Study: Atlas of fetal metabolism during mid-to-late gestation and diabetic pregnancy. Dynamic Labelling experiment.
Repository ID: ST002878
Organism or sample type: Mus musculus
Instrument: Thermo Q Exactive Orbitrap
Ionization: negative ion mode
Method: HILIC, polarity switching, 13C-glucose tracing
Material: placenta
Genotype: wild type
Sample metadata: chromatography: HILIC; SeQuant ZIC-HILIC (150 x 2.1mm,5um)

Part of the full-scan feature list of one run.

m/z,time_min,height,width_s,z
194.9356,10.39,2.0e5,23,-
169.9838,10.39,1.9e5,20,-
353.0034,10.39,1.7e5,16,-
351.0559,10.39,1.3e5,23,-
96.9618,10.39,9.6e4,16,-
205.0343,10.39,8.9e4,23,-
293.5332,10.39,7.0e4,16,-
254.9030,10.39,6.5e4,20,-
602.9091,10.39,5.8e4,20,-
236.8921,10.39,4.8e4,16,-
356.8874,10.39,4.5e4,16,-
70.3479,10.39,4.4e4,10,-
243.0172,10.39,4.1e4,13,-
546.0744,10.39,3.9e4,20,-
775.0587,10.39,3.4e4,20,-
624.8910,10.39,2.9e4,17,-
374.8980,10.39,2.9e4,20,-
404.0425,10.39,2.8e4,16,-
140.9651,10.39,2.7e4,16,-
216.9802,10.39,2.6e4,30,-
97.9629,10.39,1.7e4,16,-
213.1848,10.39,1.7e4,350,-
125.8988,10.39,1.6e4,63,-
402.9936,10.44,2.1e5,17,1
258.9911,10.44,1.9e5,33,-
244.9515,10.44,1.8e5,13,-
504.9418,10.44,1.4e5,27,1
356.3861,10.44,1.3e5,16,3
322.9287,10.44,1.3e5,13,-
156.9349,10.44,1.1e5,13,-
611.1841,10.44,1.0e5,13,-
148.9631,10.44,8.7e4,13,-
822.2302,10.44,6.6e4,20,-
247.9616,10.44,4.9e4,10,-
79.9557,10.44,4.0e4,13,-
365.0350,10.44,3.8e4,13,-
542.9264,10.44,2.9e4,20,-
166.0166,10.44,2.7e4,40,-
116.9815,10.44,2.6e4,37,-
715.1164,10.44,2.4e4,13,-
239.0587,10.44,1.7e4,222,-
146.9860,10.44,1.4e4,50,-
179.0337,10.44,1.4e4,27,-
343.0658,10.44,1.4e4,51,-
177.0908,10.44,1.2e4,33,-
829.0611,10.49,1.7e5,17,1
304.0600,10.49,1.4e5,17,-
78.7913,10.49,1.4e5,13,-
753.0752,10.49,1.4e5,20,1
338.0475,10.49,1.3e5,17,-
253.9133,10.49,1.2e5,17,-
254.9106,10.49,1.1e5,20,-
330.8911,10.49,1.1e5,20,-
649.0980,10.49,1.1e5,20,1
807.0781,10.49,1.0e5,13,1
291.0827,10.49,8.7e4,23,-
96.9553,10.49,8.6e4,20,-
667.0629,10.49,8.5e4,20,1
297.0817,10.49,6.8e4,20,-
175.9356,10.49,6.8e4,20,-
152.7868,10.49,5.3e4,13,-
747.0667,10.49,5.2e4,17,-
610.1109,10.49,5.1e4,13,-
296.0626,10.49,5.1e4,13,-
156.9255,10.49,4.2e4,16,-
78.7902,10.49,3.9e4,13,-
300.0387,10.49,3.9e4,17,-
96.9543,10.49,3.7e4,16,-
127.0499,10.49,2.6e4,306,-
389.0498,10.49,2.3e4,16,-
769.0495,10.49,2.2e4,17,-
158.9234,10.49,2.0e4,17,-
169.0858,10.49,2.0e4,333,-
307.0790,10.49,1.9e4,13,-
237.0984,10.49,1.9e4,13,-
114.9347,10.49,1.7e4,30,-
176.9404,10.49,1.5e4,13,-
224.0820,10.49,1.4e4,303,-
155.0699,10.49,1.1e4,100,-
272.8825,10.55,1.2e5,13,-
195.9046,10.55,7.0e4,13,-
476.0698,10.55,4.5e4,23,-
793.0941,10.55,3.7e4,20,-
171.0762,10.55,1.9e4,123,-
395.0864,10.61,1.6e5,17,-
275.0167,10.61,1.1e5,20,-
677.0883,10.61,1.1e5,13,1
113.0136,10.61,9.4e4,10,-
478.0859,10.61,6.5e4,13,-
254.9903,10.61,5.9e4,17,-
671.0800,10.61,4.9e4,20,-
132.0284,10.61,4.9e4,23,-
187.1440,10.61,4.5e4,17,-
113.0342,10.61,4.2e4,20,-
693.0627,10.61,2.9e4,20,-
844.2126,10.61,1.9e4,13,-
463.9972,10.66,1.2e5,17,-
338.8859,10.66,5.4e4,70,-
128.0703,10.66,5.1e4,17,-
260.9093,10.66,4.4e4,76,-
